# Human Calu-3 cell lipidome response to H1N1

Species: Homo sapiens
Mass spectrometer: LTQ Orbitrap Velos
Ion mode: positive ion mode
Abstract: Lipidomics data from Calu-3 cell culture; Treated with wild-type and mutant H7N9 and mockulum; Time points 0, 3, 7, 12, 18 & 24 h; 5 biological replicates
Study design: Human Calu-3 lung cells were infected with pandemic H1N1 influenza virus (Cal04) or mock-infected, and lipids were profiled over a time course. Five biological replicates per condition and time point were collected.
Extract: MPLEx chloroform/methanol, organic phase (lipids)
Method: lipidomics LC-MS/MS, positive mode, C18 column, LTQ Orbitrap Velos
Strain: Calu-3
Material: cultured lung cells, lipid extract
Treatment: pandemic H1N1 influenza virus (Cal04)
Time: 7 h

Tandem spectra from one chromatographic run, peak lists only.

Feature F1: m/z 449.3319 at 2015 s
moz = [151.1811,243.0142,284.9885,336.0905,389.1024,390.2406,391.1245,405.1058,406.7716,408.1501,417.3247,431.2739,432.1858,432.9607]
abundance = [0.14,0.41,0.12,0.11,0.17,0.10,0.10,0.19,0.12,0.14,0.18,1.00,0.59,0.13]

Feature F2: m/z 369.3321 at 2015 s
moz = [95.0843,97.1000,109.0996,123.1151,135.1149,147.1146,149.0430,149.1302,161.1299,195.0333,215.1750,257.2244,324.3216,327.0734]
abundance = [0.08,0.03,0.09,0.03,0.07,0.07,0.05,0.05,0.07,0.03,0.03,0.03,0.44,1.00]

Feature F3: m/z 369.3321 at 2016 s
moz = [85.0735,243.2334,267.2368,281.1805,285.3541,287.2845,309.1183,311.3338,313.1919,324.3740,327.1281,328.0861,339.3246,351.2481]
abundance = [1.00,0.18,0.81,0.19,0.62,0.14,0.20,0.14,0.19,0.43,0.71,0.15,0.40,0.86]

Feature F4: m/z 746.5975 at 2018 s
moz = [184.0178,219.1230,220.1710,339.2464,502.4041,547.4396,605.6691,648.5684,703.5204,711.4784,727.8317,728.5847,729.5554,737.5983]
abundance = [1.00,0.19,0.04,0.05,0.03,0.08,0.21,0.03,0.04,0.04,0.05,0.35,0.18,0.04]

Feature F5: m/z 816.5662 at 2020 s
moz = [183.9680,362.3143,478.3106,482.4303,618.4641,620.4017,631.6758,636.3795,676.3560,757.6522,772.5182,780.6986,798.6010,799.4335]
abundance = [0.26,0.02,0.02,0.13,0.03,0.03,0.10,0.03,0.03,0.13,0.03,0.08,1.00,0.05]

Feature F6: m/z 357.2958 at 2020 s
moz = [115.0375,227.9221,237.9195,267.9639,268.9910,279.9544,285.0066,286.0065,287.0029,288.0045,296.2897,316.8539,317.8531,326.8487]
abundance = [0.25,0.11,0.02,0.34,0.03,0.03,0.04,0.04,0.18,0.02,0.02,1.00,0.03,0.24]

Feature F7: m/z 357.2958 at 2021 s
moz = [115.0712,132.9780,227.1943,238.7873,245.1164,265.2959,267.1973,268.9570,283.1258,300.0717,315.1420,339.2491,340.2073,341.1775]
abundance = [0.32,0.40,0.14,0.06,1.00,0.08,0.05,0.07,0.07,0.06,0.06,0.33,0.15,0.05]

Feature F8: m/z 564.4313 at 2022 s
moz = [104.1058,133.0842,184.0707,564.4308]
abundance = [1.00,0.02,0.11,0.92]

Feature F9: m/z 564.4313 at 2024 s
moz = [270.2328,363.3728,371.1197,423.2451,463.3618,477.3470,479.2066,487.4211,488.4525,504.3318,505.1601,519.5817,546.4227,547.3257]
abundance = [0.07,0.04,0.07,0.04,0.04,0.11,0.04,0.06,0.05,0.10,0.05,0.04,0.44,1.00]

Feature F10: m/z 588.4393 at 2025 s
moz = [101.0584,111.0426,129.0528,147.0630,157.1201,201.1091,313.2329]
abundance = [0.11,0.17,0.12,0.02,0.03,0.25,1.00]

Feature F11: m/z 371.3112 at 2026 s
moz = [101.0585,111.0427,116.9665,118.9821,129.0529,147.0632,159.0129,195.0333,268.9461,285.0060,310.9924,329.0028,353.0402,355.0653]
abundance = [0.05,0.10,0.14,0.02,0.12,0.03,0.03,1.00,0.07,0.08,0.09,0.11,0.04,0.09]

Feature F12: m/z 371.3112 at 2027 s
moz = [110.9930,128.9713,147.0168,195.0312,241.0753,259.1512,310.9993,328.9669,353.1392,355.0621]
abundance = [0.03,0.21,0.22,0.03,0.29,1.00,0.02,0.12,0.06,0.58]

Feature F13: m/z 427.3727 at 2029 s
moz = [99.9716,101.0584,111.0426,128.9509,129.0528,147.0634,156.8355,161.1260,269.2059,324.3196,372.8681,398.8881]
abundance = [0.02,0.57,1.00,0.03,0.63,0.05,0.03,0.02,0.04,0.03,0.02,0.02]

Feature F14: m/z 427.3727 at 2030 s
moz = [111.0703,128.9469,141.1645,269.1231,287.2003,409.2225,410.2350]
abundance = [0.03,0.14,0.03,1.00,0.30,0.06,0.05]

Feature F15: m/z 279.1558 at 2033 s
moz = [95.0843,109.0997,133.0992,149.0212,243.2097,255.9084,261.2171]
abundance = [0.14,0.11,0.08,1.00,0.09,0.11,0.19]

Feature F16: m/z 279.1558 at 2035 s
moz = [123.1322,148.9501,167.0415,172.9890,204.9968,207.1681,219.1490,221.0502,223.0480,233.2055,237.2107,243.1544,261.1578,262.1575]
abundance = [0.03,0.23,0.23,0.03,1.00,0.03,0.03,0.09,0.05,0.05,0.04,0.08,0.37,0.09]

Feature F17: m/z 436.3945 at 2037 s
moz = [98.9830,100.9872,124.9982,176.0994,184.0702,208.9515,210.9471,212.9439,324.6979,324.9064,436.3957]
abundance = [1.00,0.02,0.04,0.02,0.04,0.03,0.28,0.18,0.02,0.05,0.03]

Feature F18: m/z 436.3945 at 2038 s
moz = [213.1108,321.3801,321.9929,322.9530,323.9546,324.9057,326.9271,376.2043,391.3562,392.9610,418.3374,419.2982,420.2561,427.6643]
abundance = [0.07,0.06,0.07,0.48,0.17,0.35,0.08,0.14,1.00,0.07,0.38,0.34,0.06,0.08]

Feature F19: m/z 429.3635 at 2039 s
moz = [98.9830,149.0428,208.9501,318.9179,341.0140,359.0229,370.9577,371.9515]
abundance = [1.00,0.04,0.61,0.11,0.11,0.17,0.08,0.05]

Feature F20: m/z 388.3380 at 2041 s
moz = [178.9975,227.2454,269.0132,290.7243,303.0003,325.3916,327.8852,343.3457,352.2931,360.3315,370.3273,371.2031,371.8061,388.3407]
abundance = [0.02,0.05,0.03,0.03,0.02,0.03,0.03,0.03,0.06,0.02,0.22,0.61,0.02,1.00]

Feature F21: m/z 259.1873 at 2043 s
moz = [136.1481,156.9580,175.1087,182.1997,200.9849,201.1307,217.0149]
abundance = [0.41,0.63,1.00,0.46,0.46,0.55,0.94]

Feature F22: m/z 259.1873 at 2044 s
moz = [129.1402,146.9969,149.0973,159.0230,168.9700,185.1137,199.0296,203.2018,215.1822,217.0736,218.0147,225.7834,241.1671,242.1436]
abundance = [0.20,1.00,0.07,0.11,0.05,0.04,0.15,0.10,0.06,0.11,0.10,0.05,0.60,0.22]

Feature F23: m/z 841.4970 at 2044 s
moz = [120.9643,124.9980,152.1502,184.0708,185.0738,207.9957,298.9133,460.2302,493.9021,551.7687,563.8109,658.4981,677.9790,723.5579]
abundance = [0.04,0.04,0.03,1.00,0.13,0.11,0.03,0.03,0.03,0.03,0.03,0.06,0.03,0.03]

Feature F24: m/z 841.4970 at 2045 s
moz = [184.1198,207.8979,581.4418,656.7006,705.4758,743.6207,754.7531,756.5819,782.6523,797.4503,798.5372,805.6202,823.6488,824.5577]
abundance = [0.10,0.11,0.37,0.12,0.22,0.09,0.08,0.34,0.36,0.09,0.08,0.12,1.00,0.08]

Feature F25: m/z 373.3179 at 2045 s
moz = [101.0585,102.0614,111.0425,112.0459,113.0472,129.0531,130.0560,131.0569,140.9898,187.0937,246.9570,284.2630,287.0017,312.2935]
abundance = [0.54,0.24,1.00,0.43,0.17,0.78,0.41,0.12,0.10,0.46,0.38,0.30,0.18,0.12]

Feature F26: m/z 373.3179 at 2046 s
moz = [128.9838,130.0883,147.0072,148.0852,187.0486,242.2431,243.1550,259.2983,260.1427,261.1580,284.2012,355.2225,356.1813,357.1281]
abundance = [0.19,0.15,0.16,0.13,0.12,0.16,0.43,0.27,0.65,1.00,0.16,0.26,0.11,0.40]

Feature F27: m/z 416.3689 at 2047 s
moz = [119.0840,129.0532,296.3274,298.3431]
abundance = [1.00,0.03,0.27,0.04]

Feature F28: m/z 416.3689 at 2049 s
moz = [119.0652,259.1492,296.3364,331.1401,370.2498,371.3061,398.3529,399.2522,407.7402]
abundance = [0.06,0.02,0.12,0.02,0.03,1.00,0.08,0.11,0.03]

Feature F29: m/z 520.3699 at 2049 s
moz = [133.0841,155.0083,348.3578,366.3683,446.3329,502.3581,520.3674]
abundance = [0.03,0.05,1.00,0.50,0.15,0.23,0.24]

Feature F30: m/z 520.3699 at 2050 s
moz = [348.3961,366.3640,477.3367,502.3703,503.3075]
abundance = [0.05,0.31,0.03,1.00,0.11]

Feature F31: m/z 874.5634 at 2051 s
moz = [483.4023,614.5431,667.9052,688.9727,689.7235,787.4119,788.5773,815.4526,816.6550,838.5719,842.5806,845.3298,856.5896,857.3839]
abundance = [0.08,0.05,0.04,0.15,1.00,0.19,0.10,0.21,0.11,0.08,0.05,0.07,0.50,0.05]

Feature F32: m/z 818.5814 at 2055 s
moz = [184.0303,482.4330,633.7018,638.2949,661.6273,675.5343,720.4917,731.5210,757.9301,759.5695,782.4242,797.8987,800.6675,801.7156]
abundance = [0.23,0.54,0.29,0.09,0.11,0.20,0.10,0.06,0.08,0.30,0.14,0.08,1.00,0.30]

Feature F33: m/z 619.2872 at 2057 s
moz = [361.2037,417.2657,473.3512,507.1996,533.2325,563.2396,589.3046,601.4466]
abundance = [0.05,0.07,0.06,0.12,0.04,0.73,1.00,0.03]

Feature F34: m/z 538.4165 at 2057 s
moz = [104.1057,124.9982,167.9776,184.0706,477.2649,538.4153]
abundance = [1.00,0.03,0.02,0.19,0.02,0.44]

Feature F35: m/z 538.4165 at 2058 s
moz = [281.1906,283.1069,460.3715,461.4720,477.3253,478.2400,479.3948,480.3981,481.2355,505.1618,506.2906,520.2532,521.1327,522.1966]
abundance = [0.06,0.09,0.06,0.05,0.34,0.09,0.04,0.04,0.04,0.27,0.04,0.37,1.00,0.08]

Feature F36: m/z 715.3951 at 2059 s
moz = [184.0706,547.2082,603.2702,659.3315,715.3941]
abundance = [0.03,0.17,1.00,0.79,0.61]

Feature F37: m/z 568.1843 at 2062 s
moz = [309.1398,371.0254,483.2523,503.1013,507.3896,508.3087,509.3353,510.5278,519.1505,524.4482,549.5862,550.5692,551.3722,559.9096]
abundance = [0.05,0.33,0.06,0.05,0.05,0.08,0.05,0.05,1.00,0.07,0.09,0.26,0.19,0.09]

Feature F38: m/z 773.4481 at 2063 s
moz = [184.0500,185.0827,456.4545,653.5323,702.4113,713.5206,714.6542,715.5946,717.3572,729.6926,745.5869,751.2229,755.4462,756.4893]
abundance = [1.00,0.19,0.29,0.19,0.15,0.16,0.53,0.32,0.17,0.22,0.17,0.17,0.90,0.21]

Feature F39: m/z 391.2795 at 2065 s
moz = [113.0766,148.9681,166.9586,260.9655,279.0635]
abundance = [0.29,0.85,0.19,0.28,1.00]

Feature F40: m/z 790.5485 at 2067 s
moz = [183.9910,438.2915,506.1949,572.1022,591.2385,605.5514,705.4314,730.9205,731.6299,747.2555,758.6086,772.4735,773.1554,790.5503]
abundance = [0.07,0.05,0.06,0.05,0.06,1.00,0.06,0.08,0.18,0.06,0.07,0.21,0.05,0.43]

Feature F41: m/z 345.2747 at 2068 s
moz = [161.1203,175.1447,189.1946,203.2174,217.2299,223.2023,249.2339,261.2149,263.1692,275.2426,285.1881,289.2538,295.2449,313.2355]
abundance = [0.10,0.15,0.17,0.34,0.11,0.11,0.11,0.12,0.14,0.13,0.23,0.12,0.22,1.00]

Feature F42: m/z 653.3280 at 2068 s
moz = [117.0085,147.0186,189.0284,211.0486,241.0589,245.0903,259.0095,323.1724,353.1827,361.0924,383.1930,391.1016,417.1535,447.1630]
abundance = [1.00,0.22,0.53,0.25,0.42,0.61,0.13,0.16,0.48,0.12,0.25,0.30,0.12,0.39]

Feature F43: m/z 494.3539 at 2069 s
moz = [155.0083,322.3423,340.3527,420.3179,476.3429,494.3525]
abundance = [0.04,1.00,0.39,0.12,0.19,0.19]

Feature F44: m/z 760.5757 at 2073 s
moz = [183.9924,219.0969,220.2124,283.0170,505.1740,575.5931,617.4647,619.7773,675.3124,687.2231,715.5581,724.5385,742.5890,743.4988]
abundance = [1.00,0.21,0.09,0.04,0.05,0.08,0.05,0.02,0.02,0.03,0.06,0.03,0.36,0.29]

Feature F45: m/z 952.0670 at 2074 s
moz = [549.3195,595.3818,613.3295,687.6593,691.5422,723.4678,832.7397,866.5243,867.5753,875.1937,892.6039,933.6849,935.0223,952.0562]
abundance = [0.06,0.06,0.44,0.08,0.12,0.06,0.08,0.08,0.06,0.06,0.11,0.18,1.00,0.12]

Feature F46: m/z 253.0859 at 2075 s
moz = [95.0843,108.9251,116.9664,126.9350,132.9612,138.9911,150.9540,168.9817,193.0002,195.0335,211.9111,229.9203,235.1999,239.9159]
abundance = [0.08,0.69,0.50,0.15,0.16,0.06,0.12,1.00,0.17,0.35,0.06,0.66,0.08,0.20]

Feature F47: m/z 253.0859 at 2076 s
moz = [59.0521,137.1035,165.1333,169.0123,175.0447,176.9809,192.9613,194.9843,197.1265,207.1284,211.0030,217.0969,235.1133,236.2098]
abundance = [0.28,0.03,0.08,0.06,0.06,0.07,0.39,1.00,0.10,0.11,0.65,0.20,0.63,0.06]

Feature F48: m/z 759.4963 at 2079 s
moz = [184.0064,185.0836,203.1307,219.1474,281.0887,503.2924,504.2111,521.3214,605.5990,674.8799,686.4424,703.6455,741.4210,742.3853]
abundance = [0.61,0.10,0.07,1.00,0.13,0.11,0.15,0.08,0.14,0.07,0.13,0.08,0.25,0.71]

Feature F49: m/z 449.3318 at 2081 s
moz = [151.1516,243.0014,357.2725,386.3229,389.1484,391.1773,393.2933,413.4756,414.2946,422.1154,431.2964,432.3452,433.2511,440.6873]
abundance = [0.08,0.08,0.09,0.08,0.22,0.21,0.11,0.15,0.09,0.11,1.00,0.22,0.20,0.36]

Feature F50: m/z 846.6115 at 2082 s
moz = [184.0528,564.3036,639.7430,648.6755,661.6556,679.6578,759.5721,787.3802,788.2838,810.5670,814.8058,817.5735,828.5984,846.6060]
abundance = [0.11,0.08,0.06,0.08,1.00,0.07,0.13,0.28,0.10,0.15,0.05,0.06,0.73,0.30]

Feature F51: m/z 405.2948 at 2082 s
moz = [95.0843,99.8865,131.8702,135.1162,149.0213,149.1039,155.0607,171.1317,229.9208,235.8229,299.1729,324.3418,324.8751,365.8943]
abundance = [0.05,0.03,0.04,0.04,1.00,0.04,0.04,0.05,0.11,0.04,0.04,0.04,0.05,0.16]

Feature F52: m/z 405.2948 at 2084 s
moz = [85.1185,113.0747,127.0760,247.1423,261.2015,265.2031,275.1577,279.2058,293.2981,345.1362,347.2713,369.2819,387.3727,388.3121]
abundance = [0.35,0.65,1.00,0.23,0.82,0.21,0.80,0.61,0.39,0.18,0.10,0.17,0.78,0.14]

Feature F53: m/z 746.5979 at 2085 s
moz = [183.9593,219.1387,339.2850,522.5128,547.2523,561.4847,605.4721,606.5419,623.4419,631.6580,687.3624,688.5271,728.5293,729.5514]
abundance = [1.00,0.05,0.03,0.04,0.06,0.05,0.18,0.02,0.03,0.02,0.02,0.02,0.19,0.08]

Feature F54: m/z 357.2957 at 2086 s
moz = [115.0375,227.9221,237.9174,267.9641,268.9905,276.8095,285.0061,286.0053,287.0029,288.0030,298.8446,316.8537,317.8563,326.8483]
abundance = [0.19,0.10,0.03,0.37,0.04,0.03,0.06,0.05,0.28,0.03,0.04,1.00,0.05,0.22]

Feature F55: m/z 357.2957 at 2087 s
moz = [95.0927,115.0273,132.9866,184.9975,227.0411,245.0886,266.9948,269.0784,283.1637,297.0275,321.2284,339.2685,340.0954,341.1542]
abundance = [0.03,0.23,0.14,0.03,0.13,1.00,0.03,0.12,0.03,0.03,0.03,0.25,0.13,0.03]

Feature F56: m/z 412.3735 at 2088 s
moz = [123.1153,255.2285,272.2548,312.2857,356.3114,412.3737]
abundance = [0.02,0.10,0.14,0.57,0.03,1.00]

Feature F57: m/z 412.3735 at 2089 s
moz = [255.2106,272.2303,301.1142,312.2935,313.3644,356.2735,394.2432,395.2564,412.3683]
abundance = [0.12,0.19,0.04,1.00,0.02,0.07,0.03,0.03,0.25]

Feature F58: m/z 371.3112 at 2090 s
moz = [101.0584,111.0426,116.9665,118.9820,129.0529,147.0629,195.0332,268.9461,285.0057,310.9919,325.3248,329.0027,353.0399,355.0652]
abundance = [0.04,0.10,0.15,0.02,0.11,0.03,1.00,0.08,0.08,0.08,0.04,0.10,0.04,0.10]

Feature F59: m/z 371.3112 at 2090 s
moz = [111.0256,128.9926,146.9944,195.0860,241.1355,259.1418,311.0801,325.3964,328.9906,353.1513,354.2954,355.0747]
abundance = [0.03,0.24,0.22,0.04,0.28,1.00,0.03,0.02,0.15,0.08,0.02,0.78]

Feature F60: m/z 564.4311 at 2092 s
moz = [104.1057,133.0841,184.0706,564.4304]
abundance = [1.00,0.04,0.12,0.85]

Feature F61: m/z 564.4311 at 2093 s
moz = [371.0300,399.6958,462.1959,477.2472,479.1140,503.4909,504.2807,505.2233,506.2439,521.3817,532.4238,546.3705,547.3749,556.1863]
abundance = [0.08,0.04,0.05,0.09,0.07,0.11,0.11,0.07,0.11,0.07,0.04,0.32,1.00,0.06]

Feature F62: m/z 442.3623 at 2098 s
moz = [242.2180,244.0725,271.2469,284.2877,305.1740,332.2790,353.3202,356.9863,358.1098,369.2224,386.3433,406.2157,424.3244,425.3146]
abundance = [0.14,0.12,0.15,0.25,0.12,0.13,0.28,0.36,0.21,0.65,0.31,0.21,1.00,0.63]

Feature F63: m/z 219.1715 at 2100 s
moz = [109.0783,135.0718,145.1146,149.1464,158.9624,163.1352,169.0829,173.2083,176.2089,177.1503,178.1137,183.1933,201.1179,203.0629]
abundance = [0.07,0.08,0.11,0.05,0.20,1.00,0.07,0.11,0.09,0.14,0.05,0.09,0.35,0.03]

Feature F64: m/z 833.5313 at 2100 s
moz = [107.0477,147.0793,163.1094,184.0705,185.0738,213.0879,219.1711,380.1761,440.2054,486.2165,498.2152,546.2482,592.2570,746.4690]
abundance = [0.71,0.03,1.00,0.36,0.04,0.18,0.84,0.12,0.03,0.26,0.25,0.06,0.20,0.12]

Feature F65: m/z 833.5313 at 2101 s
moz = [183.9706,486.3441,592.2291,647.7195,648.3628,649.7527,704.2443,746.5623,773.5612,789.5701,815.6195]
abundance = [0.02,0.04,0.98,0.18,1.00,0.03,0.50,0.14,0.04,0.04,0.08]

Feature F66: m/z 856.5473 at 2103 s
moz = [184.0704,572.7013,637.3796,638.4501,671.6265,769.5956,770.9073,771.5327,796.7274,798.6155,800.4645,806.4022,838.5300,839.6732]
abundance = [0.21,0.14,0.23,0.27,0.09,1.00,0.20,0.37,0.10,0.09,0.13,0.08,0.42,0.15]

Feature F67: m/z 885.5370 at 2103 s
moz = [184.0705,185.0747,227.1970,228.2006,243.2094,267.2080,283.0141,285.2177,341.2434,341.3014,625.5091,702.5306,798.4954,826.5187]
abundance = [1.00,0.11,0.46,0.21,0.05,0.05,0.13,0.12,0.21,0.22,0.10,0.06,0.09,0.05]

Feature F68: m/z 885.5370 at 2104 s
moz = [227.2763,228.1171,341.2793,483.2880,625.5325,626.2302,798.5223,800.4792,824.8254,825.5613,826.6292,827.5842,848.6005,867.4337]
abundance = [0.06,0.05,0.12,0.03,1.00,0.05,0.06,0.04,0.03,0.07,0.06,0.03,0.04,0.13]

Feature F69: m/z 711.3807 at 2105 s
moz = [107.9931,111.1102,132.8909,146.9796,184.0705,185.0745,186.0749,200.0952,223.2836,283.1076,338.8979,573.5504,597.2721,653.3338]
abundance = [0.06,0.09,0.07,0.08,1.00,0.20,0.12,0.07,0.07,0.08,0.06,0.07,0.11,0.08]

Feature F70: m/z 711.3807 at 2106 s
moz = [184.0957,505.1616,571.4764,578.7961,613.5189,635.1051,650.9874,651.8303,653.4218,654.4302,661.8435,667.6057,693.6003,694.6539]
abundance = [0.06,0.06,0.04,0.05,0.08,0.04,0.08,0.08,1.00,0.04,0.05,0.06,0.10,0.09]

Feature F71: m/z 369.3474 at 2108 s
moz = [135.0325,147.0802,161.0897,189.0855,203.0680,215.1392,233.1707,243.1512,257.1412,259.2070,273.1989,287.2329,324.2627,327.0312]
abundance = [0.42,0.50,0.65,0.48,0.45,0.47,0.72,0.86,0.54,0.65,0.53,0.66,1.00,0.52]

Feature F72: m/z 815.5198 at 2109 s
moz = [184.1011,431.1801,457.3381,503.1777,505.2681,630.6063,632.5962,717.5833,755.6135,756.6412,757.3805,765.6866,797.5817,798.4569]
abundance = [0.29,0.19,0.19,0.11,0.51,0.12,0.14,0.14,0.19,0.34,0.28,0.13,1.00,0.25]

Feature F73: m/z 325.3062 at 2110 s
moz = [91.0532,95.0845,97.1001,105.0322,109.0999,123.1152,222.9736,223.9750,233.1616,264.9807,265.0021,265.9846,297.1799,307.1985]
abundance = [0.69,0.58,0.26,0.11,0.61,0.35,0.41,0.92,0.87,0.17,0.22,1.00,0.09,0.09]

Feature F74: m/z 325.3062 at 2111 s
moz = [109.0946,111.1362,137.1703,193.1266,219.0355,227.0226,233.2149,235.2815,247.1957,265.0314,269.2191,283.1685,307.2147,308.0733]
abundance = [0.13,0.12,0.14,0.12,0.11,0.08,0.22,0.24,0.08,0.40,0.09,0.15,1.00,0.11]

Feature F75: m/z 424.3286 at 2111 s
moz = [163.1094,191.1404,203.1402,206.1636,219.1712,256.1423,297.1811,312.2043,353.2428,367.2589,368.2661,409.3048,424.3264]
abundance = [0.02,0.16,0.09,0.50,0.54,0.02,0.05,0.28,0.35,0.05,1.00,0.36,0.36]

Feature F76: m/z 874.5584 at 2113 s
moz = [92.9079,94.8716,125.0089,150.0437,171.1584,184.0705,204.8577,277.7335,374.9785,503.1517,526.1020,533.1201,787.4128,848.6884]
abundance = [0.04,0.03,0.03,0.03,0.03,1.00,0.04,0.03,0.03,0.06,0.03,0.03,0.12,0.04]

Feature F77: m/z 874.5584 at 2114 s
moz = [184.0804,592.3295,656.4827,689.6328,691.5767,722.1390,725.3810,779.6051,787.5344,815.5184,831.1096,838.6414,840.4622,856.6643]
abundance = [0.09,0.08,0.09,1.00,0.09,0.09,0.08,0.08,0.61,0.17,0.11,0.17,0.07,0.57]

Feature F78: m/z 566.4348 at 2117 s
moz = [183.9753,369.3443,372.1390,440.2273,480.8416,482.2986,492.5426,506.3593,508.4866,522.1994,531.5884,547.6146,548.6071,549.4613]
abundance = [0.07,1.00,0.12,0.06,0.06,0.06,0.06,0.09,0.07,0.07,0.13,0.06,0.29,0.26]

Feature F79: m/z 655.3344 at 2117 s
moz = [281.1262,282.1292,311.1364,312.1402,313.1422,338.1917,367.1978,368.2013,369.2045,542.2063,543.2094,598.2684,599.2711,655.3328]
abundance = [0.02,0.02,0.03,0.04,0.02,0.02,0.02,0.04,0.03,0.03,0.07,0.12,0.47,1.00]

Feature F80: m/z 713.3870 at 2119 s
moz = [393.0675,457.2313,551.1391,573.0840,614.8202,615.5554,628.3102,654.6010,655.4124,669.5569,677.4850,689.6427,695.5315,696.3734]
abundance = [0.12,0.12,0.13,0.16,0.13,0.23,0.34,0.51,1.00,0.14,0.10,0.10,0.71,0.38]

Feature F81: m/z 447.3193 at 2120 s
moz = [141.0917,228.1491,229.1025,259.0795,289.0762,307.2361,369.4029,389.3224,391.0777,415.4089,429.1985,430.2238,431.1833,432.2672]
abundance = [0.39,0.15,0.20,0.17,0.47,0.28,0.15,0.13,0.78,0.12,0.66,0.18,1.00,0.16]

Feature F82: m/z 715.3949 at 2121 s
moz = [547.2085,603.2704,659.3316,715.3944]
abundance = [0.16,1.00,0.27,0.90]

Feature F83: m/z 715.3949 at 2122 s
moz = [603.3627,659.3566,660.2216]
abundance = [0.11,1.00,0.04]

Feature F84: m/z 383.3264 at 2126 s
moz = [175.0843,189.1399,247.2154,253.2285,257.2033,271.2415,285.0162,309.3111,323.2754,325.2929,327.2209,355.3239,365.2868,366.2684]
abundance = [0.07,0.07,0.08,0.08,0.11,0.05,0.05,0.05,0.06,0.05,0.05,0.11,1.00,0.05]

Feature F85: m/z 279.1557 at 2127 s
moz = [139.1097,149.0622,163.1758,165.1252,167.0535,191.1366,204.9855,208.8900,218.9797,223.0026,235.2626,236.9165,261.2905,262.2198]
abundance = [0.04,0.23,0.03,0.04,0.19,0.02,1.00,0.03,0.06,0.05,0.04,0.07,0.21,0.03]

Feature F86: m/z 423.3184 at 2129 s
moz = [193.1662,249.1300,267.0273,293.0122,347.1980,363.0536,364.1690,365.2749,367.2713,377.3960,387.3646,405.3361,406.3334,414.8097]
abundance = [0.11,0.06,0.12,0.10,0.06,0.33,0.17,0.31,0.18,0.07,0.12,0.92,0.39,1.00]

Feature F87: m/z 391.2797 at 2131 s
moz = [113.0866,148.9698,166.9991,247.0901,261.0892,275.1559,279.1161,373.3114]
abundance = [0.27,0.91,0.17,0.04,0.20,0.04,1.00,0.03]

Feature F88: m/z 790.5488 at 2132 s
moz = [184.0654,406.2044,591.5560,605.6212,703.5262,705.1400,715.4469,731.6536,732.7126,747.5709,760.5120,772.6014,773.6680,790.5522]
abundance = [0.04,0.07,0.05,1.00,0.03,0.04,0.04,0.14,0.04,0.03,0.04,0.29,0.06,0.20]

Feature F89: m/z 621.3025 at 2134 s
moz = [509.1739,565.2116,591.3356,621.3044]
abundance = [0.13,1.00,0.05,0.24]

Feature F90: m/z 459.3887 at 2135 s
moz = [296.2621,302.1273,307.3071,339.8459,343.1888,373.8964,385.2226,401.1042,403.2503,415.1969,428.9219,441.2390,442.2695,450.3811]
abundance = [0.05,0.10,0.06,0.06,0.05,0.11,0.06,0.12,1.00,0.06,0.06,0.62,0.38,0.10]

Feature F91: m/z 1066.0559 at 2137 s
moz = [110.0586,128.0688,138.0530,156.0631,518.0331,546.0272,574.0602,602.0526]
abundance = [0.07,0.03,0.15,0.04,0.11,1.00,0.07,0.16]
